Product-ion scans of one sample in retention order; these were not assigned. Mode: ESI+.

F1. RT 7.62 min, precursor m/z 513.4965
- 95.0843;154
- 109.1027;87
- 123.1171;84
- 138.0991;79
- 139.1478;92
- 239.2358;999
- 240.2379;208
- 257.2466;744
- 258.2495;154
- 261.1414;111
- 275.2549;141
- 354.2498;108
- 510.3489;265
- 511.4063;84

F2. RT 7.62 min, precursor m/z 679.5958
- 173.1478;46
- 175.0971;44
- 188.1052;43
- 291.1624;44
- 337.1207;41
- 351.2856;999
- 352.2864;266
- 353.2683;58

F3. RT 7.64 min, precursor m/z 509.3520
- 133.0875;424
- 187.1222;409
- 194.1133;394
- 239.2375;787
- 243.1707;394
- 255.2633;394
- 272.2055;651
- 283.1716;878
- 427.3364;999
- 441.2184;469
- 455.3045;454
- 493.4106;893
- 494.4118;484
- 506.3475;409

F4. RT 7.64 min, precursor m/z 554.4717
- 131.0878;80
- 133.0851;161
- 177.1118;218
- 190.1203;77
- 205.1205;107
- 223.1557;77
- 246.1166;87
- 299.2937;268
- 327.2079;298
- 343.3184;121
- 537.4343;999
- 538.4384;392
- 539.4412;164
- 551.3525;94

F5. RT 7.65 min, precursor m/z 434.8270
- 173.1522;468
- 185.1341;263
- 214.1546;256
- 234.1753;201
- 243.1763;248
- 283.2592;185
- 289.1221;268
- 339.2843;877
- 355.2596;189
- 419.2432;999
- 420.2505;208
- 423.8296;330
- 426.3029;704
- 427.3133;208

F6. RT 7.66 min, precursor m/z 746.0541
- 115.1118;203
- 117.0906;149
- 173.1528;384
- 174.1583;97
- 231.1950;372
- 233.1764;193
- 269.7197;211
- 272.1960;97
- 298.7381;147
- 327.7577;119
- 347.2794;104
- 743.0599;781
- 743.5620;999
- 744.0623;363

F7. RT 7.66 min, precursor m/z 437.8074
- 173.1564;232
- 174.1535;181
- 186.1364;316
- 201.1339;187
- 214.1570;251
- 243.1713;374
- 272.6973;168
- 311.2196;258
- 339.2854;999
- 340.2910;258
- 341.2880;187
- 419.2405;864
- 427.3084;187
- 435.3314;181

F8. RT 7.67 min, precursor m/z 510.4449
- 133.0863;190
- 139.1502;75
- 175.0946;65
- 177.1100;143
- 187.1224;90
- 205.1197;92
- 221.1384;76
- 265.1622;66
- 283.1736;301
- 284.1769;87
- 299.2931;109
- 343.3218;68
- 493.4091;999
- 494.4126;308

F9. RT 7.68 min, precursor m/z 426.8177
- 115.1100;999
- 117.0917;615
- 119.0103;338
- 133.0872;369
- 146.0658;323
- 155.0742;384
- 173.1522;476
- 174.1589;323
- 185.1341;707
- 231.1960;415
- 232.1958;338
- 299.1895;353
- 300.1601;353
- 424.9585;338

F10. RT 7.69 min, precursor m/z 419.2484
- 107.0683;58
- 133.0854;222
- 195.1221;434
- 211.2408;63
- 255.2659;60
- 299.2928;45
- 339.2845;372
- 340.2891;83
- 405.3553;999
- 406.3584;55

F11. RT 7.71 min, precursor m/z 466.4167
- 133.0831;150
- 177.1081;88
- 212.2451;81
- 213.2291;111
- 239.1451;254
- 251.0816;104
- 344.3177;92
- 374.8290;88
- 383.3103;165
- 405.3656;96
- 422.3643;108
- 449.3818;999
- 450.3836;396
- 466.4151;108

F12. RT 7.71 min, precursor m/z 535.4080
- 133.0873;265
- 231.0531;95
- 268.1406;91
- 273.1316;103
- 332.8674;95
- 386.3091;95
- 411.9287;99
- 415.2504;95
- 422.8793;111
- 526.8889;308
- 527.3827;324
- 527.8859;142
- 529.3608;162
- 535.4011;999

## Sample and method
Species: Homo sapiens
Acquired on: maXis
Material: skin swab
Title: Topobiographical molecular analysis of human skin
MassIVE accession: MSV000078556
